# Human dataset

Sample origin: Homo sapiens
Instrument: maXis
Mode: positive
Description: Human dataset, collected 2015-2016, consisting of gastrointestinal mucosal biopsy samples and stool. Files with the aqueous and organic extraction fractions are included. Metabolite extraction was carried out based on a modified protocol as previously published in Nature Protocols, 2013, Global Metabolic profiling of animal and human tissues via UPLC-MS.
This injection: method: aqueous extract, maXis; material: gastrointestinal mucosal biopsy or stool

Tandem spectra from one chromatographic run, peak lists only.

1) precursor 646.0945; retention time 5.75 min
644.254:185 644.003:999 576.992:152 562.008:207 559.251:150 542.264:160 539.284:167 533.876:175 522.246:157 520.714:240 494.260:190 486.029:150 470.258:152 458.239:170 452.251:150 446.269:195 417.975:155 400.272:150 371.445:165 352.174:160 343.164:150 342.247:160 337.211:152 310.214:272 303.669:160 281.145:197 261.155:150 234.163:155 215.137:157 202.082:150 197.145:150 193.094:177 187.107:170 159.094:232 120.081:310 110.072:160

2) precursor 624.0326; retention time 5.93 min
622.029:999 540.005:113 477.990:50

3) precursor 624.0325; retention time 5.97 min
622.029:999 558.016:45 540.004:121 477.989:42

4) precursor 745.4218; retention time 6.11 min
672.307:387 621.997:275 458.184:249 415.250:249 371.154:251 357.663:335 313.154:332 296.121:278 275.205:287 249.123:309 244.097:285 240.132:323 239.156:256 226.157:275 225.123:273 225.087:465 218.110:294 217.102:247 210.114:270 203.085:323 188.100:282 181.064:415 177.110:560 175.094:380 161.116:249 161.045:301 159.092:999 146.091:430 144.074:588 136.075:451 133.085:565 130.066:266 129.102:942 124.078:522 120.080:826 102.067:648

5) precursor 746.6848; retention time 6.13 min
736.173:291 658.343:265 547.281:347 452.252:301 436.216:308 335.156:289 313.135:258 299.102:378 275.214:255 263.100:279 243.119:363 235.111:255 225.087:274 217.099:294 203.073:313 195.092:327 190.125:262 185.102:250 181.060:376 177.111:404 177.072:274 173.083:253 159.089:679 151.070:359 147.074:265 146.093:551 144.079:310 133.084:775 132.083:460 131.073:299 130.064:397 129.101:999 124.083:412 120.080:575 117.092:250 103.037:255

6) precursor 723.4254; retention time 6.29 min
721.400:208 695.372:195 671.345:258 540.023:168 535.809:161 407.177:204 335.158:200 331.164:166 266.164:213 247.099:197 235.114:164 232.124:217 230.122:159 225.094:269 209.093:179 195.094:219 190.119:195 189.045:175 188.099:327 181.062:215 177.111:612 175.093:215 173.079:255 168.104:266 168.057:168 166.089:390 155.099:215 151.069:407 146.093:806 144.074:625 143.069:238 133.086:999 131.065:204 124.080:621 103.039:464 102.066:594

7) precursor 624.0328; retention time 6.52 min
622.029:999 558.018:46 540.005:120 477.990:48

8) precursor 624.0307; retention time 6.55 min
622.029:999 558.014:44 540.007:157 477.989:58 475.993:42

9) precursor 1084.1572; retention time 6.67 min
1047.583:632 1047.082:321 997.579:238 997.073:370 996.577:304 988.001:211 939.556:253 890.027:207 889.528:430 889.027:236 841.385:203 840.392:230 824.513:213 824.004:443 823.508:485 773.463:253 772.987:243 717.443:199 716.949:259 716.445:335 630.925:217 515.992:209 469.213:239 341.217:217 277.115:263 261.159:213 259.106:374 243.135:247 242.151:313 240.127:204 216.099:478 199.069:198 186.124:198 173.129:204 129.102:294 120.080:999

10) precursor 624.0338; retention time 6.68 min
622.029:999 540.005:126 477.989:58 475.991:40 393.972:40

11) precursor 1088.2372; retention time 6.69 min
1048.580:317 1048.107:402 1047.595:464 1047.099:876 997.082:643 996.572:490 939.554:356 890.026:390 889.525:456 889.032:335 840.391:386 824.511:566 824.005:609 823.506:784 773.489:752 717.442:333 716.949:678 716.437:500 713.332:349 712.328:365 698.735:314 698.382:352 469.221:315 356.148:385 287.095:315 277.118:362 259.105:745 243.134:446 233.057:369 216.098:618 215.138:438 205.103:314 157.098:327 130.106:370 129.101:923 120.080:999

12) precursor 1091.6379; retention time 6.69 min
1048.096:527 1047.604:469 1047.083:304 1039.609:287 997.558:306 997.080:396 991.068:333 941.063:316 890.035:330 889.529:403 889.013:372 824.506:460 824.013:401 823.509:348 772.981:370 716.955:399 716.439:328 692.731:282 631.415:287 630.415:484 620.686:309 573.878:314 548.169:289 541.262:321 514.272:284 477.249:362 346.134:370 336.156:284 287.096:382 277.119:299 242.152:374 240.133:284 216.099:333 215.133:345 129.102:467 120.080:999

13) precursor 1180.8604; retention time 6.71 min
1103.616:315 1048.587:368 1048.104:327 1047.581:510 1047.102:487 1039.071:384 997.065:398 939.547:445 889.541:339 884.546:288 824.010:296 823.519:353 772.979:286 772.970:363 716.943:292 687.922:305 630.423:445 400.182:288 391.154:307 364.148:512 348.151:299 277.116:280 260.148:325 259.107:296 242.154:323 240.134:272 229.113:294 227.099:370 216.097:416 173.127:296 171.076:290 157.094:357 129.102:808 121.085:329 120.080:999 102.053:353

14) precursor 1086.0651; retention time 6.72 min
1048.588:168 1047.596:239 1047.089:220 1038.564:167 997.075:294 996.556:227 940.048:185 939.538:207 889.532:376 889.017:191 841.389:198 840.385:249 824.517:197 824.004:346 823.504:445 773.485:286 772.980:215 717.445:159 716.951:381 716.445:206 630.928:170 483.322:163 477.241:185 469.229:200 292.126:160 286.138:238 277.117:201 259.107:226 243.132:159 231.104:176 226.121:171 216.098:235 215.137:210 187.071:219 129.102:700 120.080:999

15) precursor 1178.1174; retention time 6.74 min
1104.158:358 1103.627:339 1048.106:358 1047.599:519 1047.103:999 1039.567:350 1039.095:494 997.569:980 997.077:736 996.578:407 988.566:369 988.071:348 940.560:407 940.069:478 890.030:410 889.521:519 889.016:573 824.540:635 824.006:784 823.503:719 716.945:760 716.450:765 698.721:345 688.436:407 549.269:421 469.222:361 403.161:456 400.183:448 317.147:513 277.121:364 259.104:806 242.152:584 172.069:380 129.102:741 120.081:519 103.057:337

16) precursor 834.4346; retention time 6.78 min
824.511:150 824.012:208 823.504:221 773.485:154 772.982:199 717.442:266 716.938:215 716.440:376 698.717:137 660.409:166 573.882:190 356.140:186 346.140:136 287.099:162 286.142:220 260.141:137 259.105:165 244.090:148 242.150:153 231.106:135 227.102:154 226.116:151 216.096:472 215.138:178 205.102:150 201.122:149 188.101:216 187.143:301 187.071:148 159.075:154 157.096:205 129.101:659 129.064:169 121.084:219 120.080:999 101.070:144

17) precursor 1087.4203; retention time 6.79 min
1048.102:699 1047.605:648 1047.097:762 1038.593:390 997.076:400 996.575:568 940.573:412 890.037:380 889.023:938 840.383:707 824.499:456 824.005:678 823.506:999 772.988:551 717.449:497 716.949:845 716.449:480 713.338:385 630.931:417 584.786:414 573.881:460 477.236:492 403.157:546 287.098:451 273.153:402 259.108:470 244.090:426 227.099:446 225.124:426 216.098:704 201.123:468 199.114:390 187.074:595 173.127:414 129.102:845 120.082:889

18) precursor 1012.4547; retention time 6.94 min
996.582:282 977.485:230 953.463:221 940.045:243 939.542:273 889.523:286 840.386:303 824.000:363 823.499:477 717.433:342 716.938:374 716.448:344 712.334:279 699.404:241 659.383:213 630.896:344 477.249:236 469.234:268 400.173:299 364.142:281 344.191:284 344.088:217 286.143:251 279.171:217 259.108:294 244.096:307 243.134:219 231.101:340 226.085:258 216.097:262 214.156:228 213.085:329 205.098:268 173.131:310 129.101:625 120.080:999

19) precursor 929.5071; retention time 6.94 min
925.472:240 871.813:214 869.456:235 856.950:216 824.001:361 812.752:216 786.034:230 733.739:216 726.353:224 692.881:307 673.364:230 644.911:264 641.595:232 622.033:294 575.303:243 501.265:251 456.242:286 436.748:214 415.236:270 407.222:214 399.198:224 330.177:243 312.150:272 274.125:246 249.152:240 243.135:283 217.080:251 213.082:278 185.089:238 167.078:358 159.094:625 136.074:702 136.056:232 129.101:999 120.081:379 110.070:289

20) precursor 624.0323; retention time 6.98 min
622.029:999 540.005:125 477.987:44

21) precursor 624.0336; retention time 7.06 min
622.029:999 558.015:47 540.005:149 477.988:46 475.994:41

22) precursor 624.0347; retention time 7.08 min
622.029:999 558.016:47 540.006:134 477.990:65

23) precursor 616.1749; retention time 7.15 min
616.174:999 614.176:66 607.969:65 559.166:82 558.168:143 557.165:465 556.170:68 545.941:60 535.326:57 530.928:77 517.871:58 517.622:58 513.505:52 504.838:63 501.177:62 465.081:54 464.768:54 464.107:70 463.734:60 457.204:53 455.984:52 453.039:63 447.915:51 444.938:62 433.949:55 407.419:70 406.877:55 391.927:70 337.209:52 333.406:73 315.844:52 299.842:57 160.990:55 157.097:68 149.012:65 130.048:57

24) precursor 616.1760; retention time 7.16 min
616.173:999 614.174:91 558.163:153 557.160:462 556.169:76 555.184:48 554.573:43 535.008:47 532.851:58 525.686:42 518.845:42 498.149:50 484.705:50 480.747:44 469.775:42 450.928:41 436.465:43 421.977:42 401.803:40 401.308:46 367.814:45 341.132:44 337.349:47 324.867:55 320.886:45 315.028:40 314.851:43 311.003:47 293.176:41 275.915:42 234.006:43 226.139:43 223.156:42 197.125:42 191.092:45 95.008:40

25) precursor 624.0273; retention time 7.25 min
622.029:999 558.014:46 540.006:135 477.988:62

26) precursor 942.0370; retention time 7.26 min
889.535:273 824.514:228 824.008:559 823.495:232 716.950:485 716.433:387 698.423:248 659.353:232 644.309:300 573.881:235 573.255:215 541.768:300 524.283:230 486.255:391 459.270:228 457.275:212 457.239:217 447.192:210 355.159:275 355.122:217 287.104:282 286.142:235 274.115:217 244.095:306 242.151:290 233.058:338 231.118:210 226.119:217 216.098:451 187.076:224 186.126:215 171.075:224 153.063:244 129.104:471 120.079:999 102.054:496

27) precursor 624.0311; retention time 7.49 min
622.029:999 540.005:121 477.988:51

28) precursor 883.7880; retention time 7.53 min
825.020:324 824.005:249 823.495:399 773.487:450 772.969:249 772.420:287 761.104:327 717.447:343 716.952:335 716.443:252 707.943:244 677.335:303 666.355:268 621.028:252 448.181:265 426.220:292 330.181:268 285.135:270 270.143:252 241.077:241 216.100:471 215.098:238 213.165:260 201.123:268 199.175:246 197.125:388 189.083:273 186.085:265 185.093:297 159.093:313 136.075:327 130.048:388 129.101:999 121.082:254 120.082:404 103.051:313

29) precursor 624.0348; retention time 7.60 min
622.029:999 558.015:45 540.005:132 477.989:55 475.992:41

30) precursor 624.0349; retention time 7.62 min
622.029:999 558.016:52 540.007:140 477.988:68

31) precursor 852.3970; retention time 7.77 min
840.461:82 785.978:74 738.418:75 687.626:75 686.791:86 675.351:87 672.105:74 622.028:79 618.268:77 581.298:77 561.743:79 529.189:76 517.807:77 513.221:78 511.221:88 438.193:362 437.194:999 436.943:80 433.721:76 431.163:88 426.210:76 355.243:75 354.165:89 328.132:80 323.104:75 263.147:77 251.154:76 244.091:85 227.173:75 227.080:75 185.163:115 181.098:74 156.088:75 136.074:150 120.080:115 110.070:100

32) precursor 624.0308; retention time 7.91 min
622.029:999 558.016:50 540.005:151 477.987:53

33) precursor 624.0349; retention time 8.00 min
622.029:999 558.018:51 540.006:124 477.990:47

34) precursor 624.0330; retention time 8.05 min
622.029:999 540.004:123

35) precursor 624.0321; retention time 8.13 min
622.029:999 540.005:119 477.989:52

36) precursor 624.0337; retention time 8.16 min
622.029:999 558.017:41 540.005:139 477.988:53

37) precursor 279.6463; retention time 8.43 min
244.024:64 240.102:139 228.976:81 226.019:68 224.105:80 210.967:113 198.969:58 192.960:42 188.936:45 185.077:118 184.073:999 181.029:60 180.956:272 174.947:44 173.926:41 172.954:61 166.063:102 164.979:44 163.953:60 163.015:54 162.946:280 158.043:61 156.890:57 154.938:71 139.031:47 136.931:304 135.925:48 124.999:274 121.019:68 120.933:51 118.920:285 112.990:260 109.099:59 105.111:62 104.107:140 98.986:56

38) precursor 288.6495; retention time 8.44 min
284.027:221 269.008:302 263.079:160 258.015:184 256.010:304 252.951:231 241.102:201 240.100:172 239.993:189 239.000:177 237.991:312 227.203:174 224.956:199 222.945:238 219.055:182 214.938:334 213.957:172 210.970:253 206.927:385 199.938:167 197.985:221 192.958:368 184.070:999 184.035:172 182.938:162 180.011:167 172.995:162 167.033:182 164.996:179 158.925:182 154.942:802 136.931:577 131.003:177 118.921:326 105.116:184 104.104:400

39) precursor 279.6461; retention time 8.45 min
270.963:109 240.102:169 216.982:145 213.934:109 210.966:306 198.970:195 192.959:149 186.074:189 184.073:999 181.027:184 180.957:403 174.897:159 172.952:149 166.062:200 165.032:110 163.950:115 163.015:250 162.947:450 158.041:115 154.942:296 140.977:122 140.024:114 139.032:241 136.931:672 135.920:134 130.998:119 130.026:172 121.019:114 118.919:389 112.990:351 104.106:454 98.984:287

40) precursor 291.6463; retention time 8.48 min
261.143:112 254.991:104 249.183:401 246.927:98 240.110:178 236.984:173 234.088:104 228.975:146 226.021:146 216.975:304 214.966:104 210.969:99 198.964:182 194.877:102 192.955:189 185.025:105 184.072:999 180.956:231 179.048:109 177.056:104 172.958:102 169.004:99 166.060:186 164.989:129 162.948:551 160.037:110 158.038:135 154.943:151 136.930:381 131.001:109 124.997:260 119.013:165 112.991:223 104.104:197 103.051:107 91.099:118
